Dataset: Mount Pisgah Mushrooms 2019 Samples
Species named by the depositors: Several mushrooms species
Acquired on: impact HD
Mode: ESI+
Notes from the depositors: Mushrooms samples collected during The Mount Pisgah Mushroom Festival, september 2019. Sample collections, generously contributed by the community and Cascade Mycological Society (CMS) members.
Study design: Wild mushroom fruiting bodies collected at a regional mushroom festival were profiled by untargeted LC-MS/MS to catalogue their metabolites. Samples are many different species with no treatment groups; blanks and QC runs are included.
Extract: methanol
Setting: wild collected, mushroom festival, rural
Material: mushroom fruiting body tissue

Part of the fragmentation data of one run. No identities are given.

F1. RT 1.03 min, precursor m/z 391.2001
Low [up to 5%]: m/z 242.0861 / 356.1812
Mid [5 to 25%]: m/z 116.0451 / 164.0855 / 194.0983 / 212.1105 / 229.1384 / 231.1258 / 248.1356 / 308.1580 / 373.1883
High [over 25%]: m/z 230.1227 / 307.1537 / 355.1766

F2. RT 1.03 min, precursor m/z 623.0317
Low [up to 5%]: m/z 289.9280 / 457.9771
Mid [5 to 25%]: m/z 331.9449 / 351.9501 / 393.9641 / 413.9703 / 415.9651 / 455.9832 / 475.9885 / 541.0056 / 558.0182
High [over 25%]: m/z 477.9855 / 540.0043 / 623.0311

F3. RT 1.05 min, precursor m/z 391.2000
Low [up to 5%]: m/z 194.0986 / 248.1342
Mid [5 to 25%]: m/z 116.0443 / 164.0859 / 212.1103 / 229.1389 / 231.1263 / 242.0876 / 308.1571 / 356.1805 / 373.1885
High [over 25%]: m/z 230.1226 / 307.1542 / 355.1769

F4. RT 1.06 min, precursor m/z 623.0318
Low [up to 5%]: m/z 289.9297
Mid [5 to 25%]: m/z 331.9427 / 351.9504 / 393.9634 / 413.9723 / 415.9642 / 455.9829 / 457.9784 / 475.9899 / 541.0065
High [over 25%]: m/z 477.9846 / 540.0038 / 558.0144 / 623.0319

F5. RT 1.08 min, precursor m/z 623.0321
Mid [5 to 25%]: m/z 289.9303 / 331.9428 / 351.9494 / 393.9635 / 413.9714 / 415.9660 / 455.9848 / 457.9776 / 475.9904 / 541.0058
High [over 25%]: m/z 477.9860 / 540.0044 / 558.0156 / 623.0315

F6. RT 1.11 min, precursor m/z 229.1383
Low [up to 5%]: m/z 71.0368 / 109.0399 / 171.0469
High [over 25%]: m/z 70.0342 / 72.0488 / 86.0673 / 116.0451

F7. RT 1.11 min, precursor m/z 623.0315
Low [up to 5%]: m/z 289.9296
Mid [5 to 25%]: m/z 331.9429 / 351.9512 / 393.9623 / 413.9710 / 415.9650 / 455.9826 / 457.9782 / 475.9906 / 541.0061 / 558.0150
High [over 25%]: m/z 477.9841 / 540.0041 / 623.0315

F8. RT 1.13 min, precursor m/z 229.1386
Low [up to 5%]: m/z 81.0035 / 84.0508 / 118.8931 / 120.0576 / 132.0828
Mid [5 to 25%]: m/z 154.9813
High [over 25%]: m/z 70.0324 / 72.0496 / 86.0667 / 116.0446

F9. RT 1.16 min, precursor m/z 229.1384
Low [up to 5%]: m/z 124.9989
Mid [5 to 25%]: m/z 69.0369 / 72.0499 / 113.9372 / 115.0298 / 117.0462 / 127.0081 / 128.0365 / 171.0148 / 207.0054 / 229.1390
High [over 25%]: m/z 70.0333 / 86.0666 / 116.0447

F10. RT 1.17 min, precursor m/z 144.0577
Mid [5 to 25%]: m/z 89.0095 / 90.0190 / 116.0242 / 118.0382 / 127.0290 / 128.0248 / 129.0339 / 142.0426
High [over 25%]: m/z 91.0252 / 115.0275 / 117.0399 / 144.0576

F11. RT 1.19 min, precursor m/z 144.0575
Mid [5 to 25%]: m/z 89.0103 / 90.0172 / 103.0251 / 116.0355 / 118.0467 / 127.0284 / 128.0257 / 129.0324 / 134.0393
High [over 25%]: m/z 91.0249 / 115.0280 / 117.0323 / 142.0425 / 144.0567

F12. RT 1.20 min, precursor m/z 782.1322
Low [up to 5%]: m/z 623.0343
Mid [5 to 25%]: m/z 145.0607 / 161.0854 / 622.0315
High [over 25%]: m/z 144.0577

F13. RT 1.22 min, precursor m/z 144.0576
Mid [5 to 25%]: m/z 77.0085 / 89.0092 / 90.0171 / 91.0256 / 95.0199 / 116.0338 / 120.0193 / 127.0295 / 128.0324 / 129.0202 / 142.0419
High [over 25%]: m/z 115.0279 / 117.0331 / 144.0565

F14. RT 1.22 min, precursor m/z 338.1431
Low [up to 5%]: m/z 120.0563 / 129.0034 / 166.0661 / 170.0550 / 235.0749 / 295.1557
Mid [5 to 25%]: m/z 110.0417 / 186.0835 / 187.0759 / 294.1510
High [over 25%]: m/z 109.0380 / 125.9999 / 127.0078 / 185.0783

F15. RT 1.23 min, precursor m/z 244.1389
Low [up to 5%]: m/z 84.0477 / 101.0321 / 154.0516 / 242.0795
Mid [5 to 25%]: m/z 83.0181 / 103.0269 / 128.0432 / 144.0598 / 185.0608 / 187.0537 / 215.0909 / 216.0892 / 228.0593
High [over 25%]: m/z 84.9989

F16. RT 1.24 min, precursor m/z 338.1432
Low [up to 5%]: m/z 124.9950 / 128.0103 / 157.0458 / 170.0542 / 187.0752 / 295.1570
Mid [5 to 25%]: m/z 110.0416 / 125.9994 / 235.0763 / 294.1481
High [over 25%]: m/z 109.0383 / 127.0075 / 185.0782 / 186.0846

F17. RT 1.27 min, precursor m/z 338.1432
Low [up to 5%]: m/z 120.0573 / 128.0099 / 157.0459 / 188.0777 / 251.0862
Mid [5 to 25%]: m/z 110.0440 / 125.9993 / 170.0539 / 187.0884 / 294.1503
High [over 25%]: m/z 109.0383 / 127.0073 / 185.0777 / 186.0853

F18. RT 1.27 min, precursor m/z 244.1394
Low [up to 5%]: m/z 113.0059 / 124.9711 / 144.0804 / 191.0025
Mid [5 to 25%]: m/z 83.0193 / 100.0480 / 101.0331 / 156.9762 / 185.0588 / 187.0538 / 215.0568 / 215.0854
High [over 25%]: m/z 84.9989

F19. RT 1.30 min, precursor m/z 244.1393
Low [up to 5%]: m/z 86.0671 / 103.0264 / 110.9480 / 142.0417 / 188.0650 / 244.1410
Mid [5 to 25%]: m/z 83.0205 / 101.0325 / 129.0785 / 185.0639 / 187.0567 / 215.0910 / 228.0596
High [over 25%]: m/z 84.9989

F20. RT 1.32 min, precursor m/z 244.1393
Low [up to 5%]: m/z 70.0332 / 86.0028 / 144.0775 / 156.9574 / 179.0634 / 215.0901 / 228.0632 / 244.1415
Mid [5 to 25%]: m/z 83.0199 / 101.0324 / 185.0614 / 187.0545
High [over 25%]: m/z 84.9990

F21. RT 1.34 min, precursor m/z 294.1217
Mid [5 to 25%]: m/z 84.0148 / 119.0228 / 136.0494 / 143.0637 / 149.0534 / 184.0942 / 202.1031 / 231.1044
High [over 25%]: m/z 119.0466 / 120.0556 / 170.0748 / 212.0889 / 230.1008 / 248.1139

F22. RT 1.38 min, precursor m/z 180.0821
Low [up to 5%]: m/z 77.0100 / 97.9402 / 104.0297 / 105.0189
Mid [5 to 25%]: m/z 91.0270 / 93.0404 / 121.0391 / 121.0590
High [over 25%]: m/z 103.0266 / 120.0552

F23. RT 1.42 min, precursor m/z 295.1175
Mid [5 to 25%]: m/z 84.0152 / 91.0238 / 119.0226 / 119.0490 / 171.0772 / 184.0939 / 186.0726 / 212.0902 / 221.1503 / 248.1124
High [over 25%]: m/z 120.0550 / 136.0520 / 170.0762 / 230.1023

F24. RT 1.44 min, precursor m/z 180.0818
Low [up to 5%]: m/z 102.0164 / 104.0323 / 105.0194 / 176.9620
Mid [5 to 25%]: m/z 77.0086 / 91.0253 / 93.0415 / 121.0583
High [over 25%]: m/z 103.0266 / 120.0550

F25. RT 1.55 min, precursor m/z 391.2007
Mid [5 to 25%]: m/z 116.0441 / 128.0831 / 164.0852 / 194.1001 / 212.1105 / 229.1390 / 231.1250 / 242.0859 / 248.1327 / 308.1569 / 355.1759 / 356.1841
High [over 25%]: m/z 230.1225 / 307.1546

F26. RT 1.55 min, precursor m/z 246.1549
Low [up to 5%]: m/z 86.0678
Mid [5 to 25%]: m/z 84.0531 / 86.0027 / 144.0774 / 187.0755 / 246.1539
High [over 25%]: m/z 84.9987

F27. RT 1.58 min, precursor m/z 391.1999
Low [up to 5%]: m/z 194.0989 / 356.1830
Mid [5 to 25%]: m/z 164.0858 / 212.1116 / 213.1128 / 229.1386 / 231.1281 / 242.0850 / 248.1341 / 308.1586 / 373.1895
High [over 25%]: m/z 230.1234 / 307.1545 / 355.1770

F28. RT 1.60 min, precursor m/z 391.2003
Low [up to 5%]: m/z 97.0019 / 128.0824 / 165.0906 / 356.1830
Mid [5 to 25%]: m/z 86.0666 / 164.0873 / 229.1379 / 231.1267 / 242.0876 / 308.1580 / 355.1758
High [over 25%]: m/z 212.1122 / 230.1224 / 307.1555

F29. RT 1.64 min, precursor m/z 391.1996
Mid [5 to 25%]: m/z 86.0676 / 130.0421 / 136.0540 / 164.0867 / 194.1030 / 212.1124 / 213.1170 / 229.1410 / 231.1245 / 243.0889 / 308.1527
High [over 25%]: m/z 230.1237 / 307.1527 / 355.1774

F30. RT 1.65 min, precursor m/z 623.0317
Mid [5 to 25%]: m/z 289.9302 / 331.9433 / 351.9510 / 393.9631 / 413.9703 / 415.9661 / 455.9812 / 457.9800 / 475.9891 / 541.0089
High [over 25%]: m/z 477.9853 / 540.0034 / 558.0152 / 623.0319

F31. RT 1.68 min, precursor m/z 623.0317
Mid [5 to 25%]: m/z 289.9290 / 331.9427 / 351.9516 / 393.9634 / 413.9728 / 415.9662 / 455.9814 / 457.9811 / 475.9898 / 541.0089
High [over 25%]: m/z 477.9846 / 540.0042 / 558.0147 / 623.0320

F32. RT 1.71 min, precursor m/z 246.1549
Low [up to 5%]: m/z 84.0519 / 85.0352 / 86.0020 / 86.0648
Mid [5 to 25%]: m/z 144.0784 / 187.0778 / 246.1564
High [over 25%]: m/z 84.9987

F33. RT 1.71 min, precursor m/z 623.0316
Low [up to 5%]: m/z 289.9316 / 351.9527 / 457.9762
Mid [5 to 25%]: m/z 331.9437 / 393.9626 / 413.9709 / 415.9652 / 455.9810 / 475.9892 / 541.0067
High [over 25%]: m/z 477.9858 / 540.0033 / 558.0139 / 623.0316

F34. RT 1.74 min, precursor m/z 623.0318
Low [up to 5%]: m/z 395.9582
Mid [5 to 25%]: m/z 289.9302 / 331.9431 / 351.9519 / 393.9643 / 413.9713 / 415.9664 / 455.9821 / 475.9889 / 541.0066
High [over 25%]: m/z 477.9861 / 540.0037 / 558.0140 / 623.0312

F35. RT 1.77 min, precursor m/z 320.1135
Mid [5 to 25%]: m/z 118.0390 / 132.0560 / 143.0227 / 144.0576 / 158.0639 / 159.0703 / 169.0542 / 170.0385 / 171.0717 / 189.0525 / 274.1027
High [over 25%]: m/z 130.0406 / 146.0365 / 188.0504

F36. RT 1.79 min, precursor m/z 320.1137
Low [up to 5%]: m/z 239.0651
Mid [5 to 25%]: m/z 130.0394 / 132.0577 / 143.0208 / 144.0569 / 158.0622 / 159.0702 / 169.0557 / 170.0386 / 171.0730 / 189.0550 / 205.0783
High [over 25%]: m/z 146.0365 / 188.0515

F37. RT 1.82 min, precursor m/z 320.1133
Low [up to 5%]: m/z 118.0402 / 147.0422 / 205.0795 / 239.0698
Mid [5 to 25%]: m/z 130.0407 / 132.0565 / 143.0216 / 144.0564 / 158.0614 / 159.0692 / 170.0392 / 189.0559
High [over 25%]: m/z 146.0371 / 188.0513

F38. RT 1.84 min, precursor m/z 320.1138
Low [up to 5%]: m/z 189.0547 / 243.0625
Mid [5 to 25%]: m/z 88.0098 / 118.0394 / 130.0406 / 132.0566 / 143.0226 / 144.0574 / 158.0626 / 159.0690 / 169.0543 / 170.0368
High [over 25%]: m/z 146.0367 / 188.0515

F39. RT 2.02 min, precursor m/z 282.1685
Low [up to 5%]: m/z 71.0547 / 84.0513 / 86.0650 / 95.0319 / 99.0589 / 165.0795 / 209.1494 / 218.1497 / 238.1743
Mid [5 to 25%]: m/z 110.0439 / 221.1481 / 237.1614 / 282.1692
High [over 25%]: m/z 236.1599

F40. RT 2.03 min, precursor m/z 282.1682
Low [up to 5%]: m/z 83.0302 / 84.0497 / 93.0160 / 95.0598 / 99.0531 / 127.0874 / 165.0834 / 209.1470 / 238.1728
Mid [5 to 25%]: m/z 110.0444 / 221.1497 / 237.1601 / 282.1702
High [over 25%]: m/z 236.1598

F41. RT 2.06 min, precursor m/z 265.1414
Low [up to 5%]: m/z 70.0344 / 92.9925 / 93.0424 / 118.0450
Mid [5 to 25%]: m/z 72.0504 / 103.0270 / 116.0447 / 121.0574 / 136.0359 / 148.9867 / 166.0661
High [over 25%]: m/z 120.0549

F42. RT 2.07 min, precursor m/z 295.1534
Low [up to 5%]: m/z 86.0674 / 92.0282 / 93.0424 / 109.0393 / 110.0442 / 116.0431 / 130.0659 / 150.0352 / 166.0657 / 191.0022
Mid [5 to 25%]: m/z 91.0253 / 119.0218 / 137.0552
High [over 25%]: m/z 136.0522

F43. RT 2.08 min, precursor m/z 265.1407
Low [up to 5%]: m/z 70.0345 / 95.0335 / 104.0310 / 119.0599 / 193.1522
Mid [5 to 25%]: m/z 72.0487 / 103.0266 / 116.0452 / 121.0584 / 166.0635
High [over 25%]: m/z 120.0551

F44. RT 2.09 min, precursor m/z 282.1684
Low [up to 5%]: m/z 86.0680 / 106.0011 / 136.0354 / 149.1093 / 152.0712 / 162.0187 / 238.1768
Mid [5 to 25%]: m/z 110.0448 / 209.1478 / 221.1453 / 237.1639 / 280.1383 / 282.1693
High [over 25%]: m/z 236.1594

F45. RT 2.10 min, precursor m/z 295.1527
Mid [5 to 25%]: m/z 86.0677 / 119.0234 / 137.0558 / 147.0921 / 149.1098 / 161.0759 / 176.9179 / 233.1439 / 247.0599
High [over 25%]: m/z 91.0247 / 136.0526

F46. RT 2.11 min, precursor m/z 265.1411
Low [up to 5%]: m/z 70.0323 / 80.0203 / 84.0141 / 84.9283 / 98.9548 / 130.0398 / 136.0355 / 166.0663 / 194.1522
Mid [5 to 25%]: m/z 72.0501 / 103.0267 / 116.0437 / 121.0558
High [over 25%]: m/z 120.0555

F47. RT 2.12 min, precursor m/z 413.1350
Low [up to 5%]: m/z 116.0448 / 119.0101 / 120.0381 / 163.0240 / 227.0819 / 282.0782 / 337.1928
Mid [5 to 25%]: m/z 137.0405
High [over 25%]: m/z 136.0378 / 162.0196 / 281.0867

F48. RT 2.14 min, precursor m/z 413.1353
Low [up to 5%]: m/z 229.1071 / 282.0908
Mid [5 to 25%]: m/z 120.0412 / 137.0408 / 163.0229 / 281.0862
High [over 25%]: m/z 136.0379 / 162.0197

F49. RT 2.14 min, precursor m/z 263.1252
Low [up to 5%]: m/z 70.0346 / 130.0403 / 130.9754 / 158.0372 / 225.1527
Mid [5 to 25%]: m/z 103.0272 / 121.0582 / 157.0547
High [over 25%]: m/z 116.0456 / 120.0550

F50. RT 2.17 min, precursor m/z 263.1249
Low [up to 5%]: m/z 93.0419 / 110.0454 / 130.0405 / 157.0548 / 158.0396 / 175.0662
Mid [5 to 25%]: m/z 70.0341 / 103.0259 / 121.0594
High [over 25%]: m/z 116.0444 / 120.0551

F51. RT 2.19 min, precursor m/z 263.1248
Mid [5 to 25%]: m/z 70.0333 / 103.0266 / 116.0446 / 121.0589
High [over 25%]: m/z 120.0551

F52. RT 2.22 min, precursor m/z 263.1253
Low [up to 5%]: m/z 70.0333 / 143.0100 / 171.0080
Mid [5 to 25%]: m/z 103.0274 / 116.0452 / 121.0586
High [over 25%]: m/z 120.0554

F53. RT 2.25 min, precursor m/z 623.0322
Mid [5 to 25%]: m/z 289.9323 / 331.9432 / 351.9489 / 393.9625 / 413.9709 / 415.9662 / 455.9813 / 457.9778 / 475.9897 / 541.0038
High [over 25%]: m/z 477.9843 / 540.0039 / 558.0143 / 623.0312

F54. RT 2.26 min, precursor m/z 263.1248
Low [up to 5%]: m/z 70.0343 / 93.0411 / 171.0082 / 186.0318
Mid [5 to 25%]: m/z 103.0268 / 116.0450 / 121.0594 / 143.0107
High [over 25%]: m/z 120.0549

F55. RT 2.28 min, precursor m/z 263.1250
Low [up to 5%]: m/z 93.0410 / 143.0099
Mid [5 to 25%]: m/z 70.0333 / 103.0275 / 121.0578
High [over 25%]: m/z 116.0451 / 120.0553

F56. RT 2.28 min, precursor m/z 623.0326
Low [up to 5%]: m/z 289.9313 / 457.9760
Mid [5 to 25%]: m/z 331.9423 / 351.9511 / 393.9623 / 413.9677 / 415.9649 / 455.9825 / 475.9897 / 541.0079
High [over 25%]: m/z 477.9854 / 540.0038 / 558.0147 / 623.0320

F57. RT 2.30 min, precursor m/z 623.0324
Mid [5 to 25%]: m/z 289.9310 / 331.9445 / 351.9497 / 393.9617 / 413.9725 / 415.9651 / 455.9822 / 457.9802 / 475.9897 / 541.0027
High [over 25%]: m/z 477.9858 / 540.0038 / 558.0160 / 623.0325

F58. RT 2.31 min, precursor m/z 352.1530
Low [up to 5%]: m/z 70.0327 / 120.0560 / 129.0782 / 148.0376 / 166.0407 / 191.0533 / 237.0566 / 241.1397
Mid [5 to 25%]: m/z 137.0396 / 185.0635 / 202.0908 / 221.1070
High [over 25%]: m/z 136.0380 / 220.1025

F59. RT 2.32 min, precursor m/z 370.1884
Mid [5 to 25%]: m/z 70.0331 / 116.0430 / 120.0535 / 129.0782 / 156.0542 / 161.0720 / 251.1063 / 325.1804 / 328.1964
High [over 25%]: m/z 110.0448 / 127.0093 / 269.1181 / 324.1817 / 370.1888

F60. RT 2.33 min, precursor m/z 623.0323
Mid [5 to 25%]: m/z 289.9307 / 331.9440 / 351.9520 / 393.9630 / 413.9717 / 415.9665 / 455.9832 / 457.9782 / 475.9898 / 541.0074
High [over 25%]: m/z 477.9858 / 540.0036 / 558.0159 / 623.0314

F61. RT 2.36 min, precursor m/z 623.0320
Low [up to 5%]: m/z 289.9299 / 353.9447
Mid [5 to 25%]: m/z 331.9441 / 351.9468 / 393.9638 / 413.9698 / 415.9664 / 455.9821 / 475.9912 / 541.0078 / 558.0137
High [over 25%]: m/z 477.9835 / 540.0033 / 623.0316

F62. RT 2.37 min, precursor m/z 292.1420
Low [up to 5%]: m/z 97.0370 / 103.0273 / 117.0319 / 131.0262
Mid [5 to 25%]: m/z 105.0432 / 120.0552 / 130.0411 / 133.0596 / 150.0699 / 178.0654
High [over 25%]: m/z 132.0566

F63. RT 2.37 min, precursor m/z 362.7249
Mid [5 to 25%]: m/z 116.0449 / 152.0495 / 177.1284 / 191.1272 / 196.0418 / 204.1362 / 217.0993 / 234.1757 / 305.6937 / 314.1968 / 322.2030
High [over 25%]: m/z 269.1958 / 305.1896 / 362.7240

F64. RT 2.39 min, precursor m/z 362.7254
Mid [5 to 25%]: m/z 70.0327 / 110.0442 / 116.0451 / 185.0794 / 191.1259 / 196.0426 / 204.1392 / 314.1972
High [over 25%]: m/z 177.1297 / 269.1967 / 269.6985 / 305.1897 / 305.6897 / 362.7246

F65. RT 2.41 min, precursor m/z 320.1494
Mid [5 to 25%]: m/z 84.0158 / 84.0527 / 86.0667 / 110.0430 / 120.0563 / 129.0785 / 141.0417 / 155.0600 / 162.0329 / 188.0514 / 210.1295
High [over 25%]: m/z 70.0338 / 127.0615 / 263.1253

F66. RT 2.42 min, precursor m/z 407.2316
Mid [5 to 25%]: m/z 86.0672 / 110.0448 / 168.0812 / 196.1147 / 210.0974 / 212.1100 / 231.1270 / 245.1712 / 324.1891 / 353.1967
High [over 25%]: m/z 164.0862 / 230.1218 / 323.1865 / 371.2076

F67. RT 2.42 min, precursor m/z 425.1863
Mid [5 to 25%]: m/z 114.0284 / 116.0458 / 120.0545 / 198.0739 / 202.0667 / 246.0957 / 311.0571 / 329.0673 / 342.1403 / 390.1641
High [over 25%]: m/z 264.1103 / 265.1141 / 341.1406 / 389.1631

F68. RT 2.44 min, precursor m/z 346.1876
Low [up to 5%]: m/z 88.0118 / 128.0459 / 141.0806
Mid [5 to 25%]: m/z 72.0493 / 86.0664 / 127.0632 / 129.0770 / 143.0650 / 152.0487 / 169.0764 / 170.0608 / 188.0921
High [over 25%]: m/z 142.0632 / 187.0882

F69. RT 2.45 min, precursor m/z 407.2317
Mid [5 to 25%]: m/z 86.0678 / 109.0383 / 120.0539 / 165.0888 / 245.1040 / 245.1707 / 324.1891 / 353.1947
High [over 25%]: m/z 164.0855 / 212.1113 / 230.1214 / 244.1036 / 323.1873 / 371.2088

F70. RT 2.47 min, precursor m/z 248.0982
Mid [5 to 25%]: m/z 84.9992 / 95.0577 / 110.0431 / 124.0119 / 127.0038 / 134.0214 / 167.0687 / 202.0891
High [over 25%]: m/z 86.0678 / 97.9952 / 109.9970 / 116.0073 / 166.0647 / 184.0755

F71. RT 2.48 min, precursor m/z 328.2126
Mid [5 to 25%]: m/z 70.0323 / 84.0141 / 86.0669 / 110.0441 / 116.0452 / 120.0560 / 129.0760 / 165.0753 / 166.0706 / 183.0924 / 229.1392 / 236.1176
High [over 25%]: m/z 164.0715 / 215.1226

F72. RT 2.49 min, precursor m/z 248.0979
Mid [5 to 25%]: m/z 81.9962 / 88.9959 / 96.0167 / 110.0450 / 124.0142 / 132.0800 / 156.0798 / 202.0910
High [over 25%]: m/z 86.0670 / 97.9958 / 109.9968 / 116.0072 / 166.0648 / 184.0777

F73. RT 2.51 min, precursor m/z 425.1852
Mid [5 to 25%]: m/z 120.0564 / 198.0737 / 228.0853 / 246.0981 / 263.1241 / 265.1119 / 295.1019 / 390.1673
High [over 25%]: m/z 116.0451 / 136.0382 / 162.0191 / 264.1098 / 341.1413 / 389.1635

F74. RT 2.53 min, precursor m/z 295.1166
Low [up to 5%]: m/z 79.0239 / 109.0365 / 136.0574 / 144.0579 / 167.0682
Mid [5 to 25%]: m/z 84.0508 / 86.0670 / 102.0272 / 103.0266 / 107.0223 / 110.0461 / 121.0565 / 166.0624
High [over 25%]: m/z 120.0553

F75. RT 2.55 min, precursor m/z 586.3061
Mid [5 to 25%]: m/z 70.0341 / 86.0673 / 183.0951 / 184.1339 / 201.1049 / 212.1283 / 229.1017 / 230.1210 / 261.1315 / 323.1490 / 359.1898
High [over 25%]: m/z 183.1295 / 211.1268 / 358.1885

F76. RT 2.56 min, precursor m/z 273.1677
Mid [5 to 25%]: m/z 84.0511 / 86.0672 / 107.0586 / 113.0419 / 115.0328 / 120.0531 / 129.0793 / 159.0580 / 271.1712
High [over 25%]: m/z 84.0136 / 96.0148 / 114.0289 / 130.0263 / 142.0268

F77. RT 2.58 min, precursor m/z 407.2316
Mid [5 to 25%]: m/z 70.0333 / 110.0441 / 116.0463 / 120.0559 / 129.0775 / 210.0947 / 245.1081 / 324.1873
High [over 25%]: m/z 109.0384 / 164.0855 / 212.1095 / 230.1242 / 244.1041 / 323.1869

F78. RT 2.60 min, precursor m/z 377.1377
Low [up to 5%]: m/z 110.0448 / 116.0441 / 129.0773 / 171.0582 / 173.0704 / 200.0636
Mid [5 to 25%]: m/z 120.0559 / 172.0661 / 198.0497 / 216.0601 / 244.0750 / 359.1260
High [over 25%]: m/z 243.0723 / 377.1376

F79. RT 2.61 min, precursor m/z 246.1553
Mid [5 to 25%]: m/z 84.0142 / 84.0516 / 102.0273 / 104.0433 / 105.0415 / 110.0442 / 114.0301 / 120.0532 / 133.0451 / 154.0509 / 243.0727
High [over 25%]: m/z 86.0311 / 88.0100 / 132.0413

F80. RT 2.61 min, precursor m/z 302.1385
Low [up to 5%]: m/z 70.0327 / 125.0452 / 153.0802 / 171.0526 / 285.1105
Mid [5 to 25%]: m/z 114.0284 / 116.0450 / 130.0406 / 142.0417 / 144.0571 / 160.0727 / 170.0386
High [over 25%]: m/z 132.0567 / 159.0700

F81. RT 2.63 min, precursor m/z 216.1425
Low [up to 5%]: m/z 158.0706
Mid [5 to 25%]: m/z 86.0679 / 91.0259 / 120.0553 / 144.0576 / 146.0373
High [over 25%]: m/z 74.0287 / 102.0274

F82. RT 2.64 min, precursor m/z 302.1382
Low [up to 5%]: m/z 125.0464 / 133.0605 / 171.0436 / 285.1115
Mid [5 to 25%]: m/z 70.0338 / 114.0284 / 116.0448 / 130.0409 / 142.0418 / 144.0574 / 160.0728 / 170.0389
High [over 25%]: m/z 132.0563 / 159.0699

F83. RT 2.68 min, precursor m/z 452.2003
Mid [5 to 25%]: m/z 110.0443 / 116.0446 / 127.0248 / 130.0252 / 136.0523 / 146.0400 / 153.0444 / 181.0406 / 215.1214 / 220.1189 / 256.0772
High [over 25%]: m/z 99.0269 / 145.0385 / 199.0533

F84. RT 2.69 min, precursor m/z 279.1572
Low [up to 5%]: m/z 84.0515 / 95.0574 / 127.0071 / 131.0228 / 167.0649 / 182.0387
Mid [5 to 25%]: m/z 84.0142 / 86.0667 / 103.0269 / 121.0596 / 166.0645 / 186.0718 / 200.0538
High [over 25%]: m/z 120.0553

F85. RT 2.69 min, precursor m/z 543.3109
Mid [5 to 25%]: m/z 129.0773
High [over 25%]: m/z 116.0455 / 143.0945 / 171.0922 / 197.1466 / 225.1434 / 240.1187 / 311.1604 / 315.1568 / 329.1719 / 382.2380 / 400.2457 / 410.2305 / 428.2431

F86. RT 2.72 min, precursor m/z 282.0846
Low [up to 5%]: m/z 145.0405 / 201.0515
Mid [5 to 25%]: m/z 103.0271 / 107.0217 / 121.0585 / 144.0568 / 157.0438 / 172.0539 / 182.0403 / 190.0675 / 200.0513 / 201.0392 / 218.0656
High [over 25%]: m/z 120.0553

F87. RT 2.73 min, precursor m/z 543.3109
Mid [5 to 25%]: m/z 86.0671 / 116.0440 / 136.0508 / 159.0547 / 171.0933 / 201.1045 / 201.1254 / 311.1594 / 426.2671
High [over 25%]: m/z 129.0774 / 143.0946 / 200.1213 / 203.0846 / 228.1184

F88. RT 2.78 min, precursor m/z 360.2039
Low [up to 5%]: m/z 116.0446 / 120.0544 / 132.0782 / 155.0971 / 157.0818 / 166.0650 / 184.0762
Mid [5 to 25%]: m/z 88.0104 / 141.0789 / 183.0941 / 202.1071
High [over 25%]: m/z 86.0672 / 156.0800 / 201.1046

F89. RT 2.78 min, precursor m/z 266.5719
Low [up to 5%]: m/z 107.0217 / 109.0731 / 130.0421 / 136.0349
Mid [5 to 25%]: m/z 72.9974 / 100.9964 / 109.0362 / 110.0458 / 121.0579 / 129.0777 / 166.0629 / 174.0721
High [over 25%]: m/z 120.0551 / 202.0667

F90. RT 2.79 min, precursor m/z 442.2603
Mid [5 to 25%]: m/z 70.0340 / 86.0668 / 120.0551 / 127.0623 / 129.0769 / 143.0940 / 175.0865 / 198.0722 / 201.1040 / 264.1098 / 273.1497 / 357.1710
High [over 25%]: m/z 155.0600 / 272.1470

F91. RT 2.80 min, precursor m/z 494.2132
Mid [5 to 25%]: m/z 86.0666 / 115.9914 / 120.0559 / 136.0517 / 169.1038 / 185.0773 / 201.1052 / 227.0888 / 348.1393 / 419.1858
High [over 25%]: m/z 143.9869 / 151.0887 / 162.0009 / 245.1062
